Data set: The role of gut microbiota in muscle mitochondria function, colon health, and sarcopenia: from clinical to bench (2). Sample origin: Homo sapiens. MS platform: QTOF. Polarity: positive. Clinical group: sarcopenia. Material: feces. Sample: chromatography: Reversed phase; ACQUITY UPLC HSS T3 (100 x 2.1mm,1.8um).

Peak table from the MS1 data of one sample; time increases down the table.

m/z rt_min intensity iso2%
185.128 1.10 7.2e2 -
173.165 1.11 6.2e2 -
173.139 1.11 3.0e2 -
203.139 1.11 1.2e3 -
189.124 1.11 1.2e3 -
155.082 1.11 7.5e2 -
175.108 1.11 6.6e2 -
210.113 1.11 4.3e2 -
157.133 1.11 3.8e2 -
207.113 1.11 3.1e2 -
245.150 1.12 1.5e3 -
215.139 1.12 1.5e3 -
123.044 1.12 1.5e3 -
136.062 1.12 1.4e3 -
332.181 1.12 1.3e3 -
133.032 1.12 1.0e3 -
168.066 1.12 9.9e2 -
87.044 1.12 8.8e2 -
104.053 1.12 8.7e2 -
142.086 1.12 7.0e2 -
195.113 1.12 6.8e2 -
258.104 1.12 6.5e2 -
80.050 1.12 6.2e2 -
202.144 1.12 6.1e2 -
200.128 1.12 5.7e2 -
269.150 1.12 5.7e2 -
102.055 1.12 4.3e2 -
56.050 1.12 4.0e2 -
246.146 1.12 3.8e2 -
197.128 1.12 3.8e2 -
213.123 1.12 3.8e2 -
340.161 1.12 3.2e2 -
129.110 1.13 1.4e3 -
259.165 1.13 8.6e2 -
110.035 1.13 8.1e2 -
186.124 1.13 7.6e2 -
217.118 1.13 7.0e2 -
217.155 1.13 6.9e2 -
91.055 1.13 6.0e2 -
241.155 1.13 6.0e2 -
203.175 1.13 5.7e2 -
231.145 1.13 5.7e2 -
175.001 1.13 5.1e2 -
423.147 1.13 4.2e2 -
289.139 1.13 4.1e2 -
130.087 1.13 3.9e2 -
235.119 1.13 3.3e2 -
258.181 1.14 1.5e3 -
126.067 1.14 7.7e2 -
84.045 1.14 6.6e2 -
233.149 1.14 6.4e2 -
200.102 1.14 6.0e2 -
119.050 1.14 5.4e2 -
94.041 1.14 4.8e2 -
288.193 1.14 4.7e2 -
147.044 1.14 3.8e2 -
95.050 1.14 3.4e2 -
176.092 1.14 3.1e2 -
263.111 1.14 2.6e2 -
215.102 1.15 1.1e3 -
113.034 1.15 9.6e2 -
130.050 1.15 4.1e2 -
148.060 1.15 4.1e2 -
251.008 1.15 3.5e2 -
289.024 1.16 1.3e3 -
172.108 1.16 9.5e2 -
292.052 1.16 8.4e2 -
198.061 1.16 6.3e2 -
154.018 1.16 6.2e2 -
229.118 1.16 5.1e2 -
247.129 1.16 6.9e2 -
77.039 1.17 5.5e2 -
261.145 1.17 3.1e2 -
259.049 1.19 1.2e3 -
274.013 1.19 9.7e2 -
143.070 1.19 5.7e2 -
97.065 1.19 4.5e2 -
56.966 1.19 3.2e2 -
197.105 1.19 2.7e2 -
305.055 1.20 7.9e2 -
176.066 1.20 6.7e2 -
198.159 1.20 5.8e2 -
257.117 1.20 4.4e2 -
308.083 1.21 6.0e2 -
233.044 1.21 5.5e2 -
444.280 1.21 3.7e2 -
151.123 1.21 3.0e2 -
292.101 1.22 4.8e2 -
235.991 1.24 1.3e3 -
142.098 1.24 1.1e3 -
202.032 1.24 6.0e2 -
221.027 1.24 5.6e2 -
167.023 1.24 5.2e2 -
133.032 1.24 3.4e2 -
239.021 1.25 9.0e2 -
209.128 1.25 8.1e2 -
113.994 1.25 4.8e2 -
283.057 1.25 4.8e2 -
149.046 1.25 4.0e2 -
314.005 1.25 3.0e2 -
